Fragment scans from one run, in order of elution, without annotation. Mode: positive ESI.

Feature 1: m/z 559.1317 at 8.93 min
mass/charge	norm. int.
559.131	999
559.417	22

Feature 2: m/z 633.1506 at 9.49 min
mass/charge	norm. int.
184.887	17
633.150	999

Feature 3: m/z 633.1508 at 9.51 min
mass/charge	norm. int.
184.890	28
633.151	999

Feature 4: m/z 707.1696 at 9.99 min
mass/charge	norm. int.
707.169	999

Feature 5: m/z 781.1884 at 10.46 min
mass/charge	norm. int.
216.923	41
781.187	999

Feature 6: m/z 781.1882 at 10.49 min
mass/charge	norm. int.
653.545	38
781.189	999

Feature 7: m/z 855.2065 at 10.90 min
mass/charge	norm. int.
317.881	46
355.071	38
855.207	999

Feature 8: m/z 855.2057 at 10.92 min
mass/charge	norm. int.
254.826	49
855.208	999

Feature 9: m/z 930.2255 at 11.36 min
mass/charge	norm. int.
226.954	40
317.879	60
930.226	999

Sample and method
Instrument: maXis
Run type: blank
Method: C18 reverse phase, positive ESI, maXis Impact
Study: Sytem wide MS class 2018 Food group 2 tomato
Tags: tomato, food, GFOP
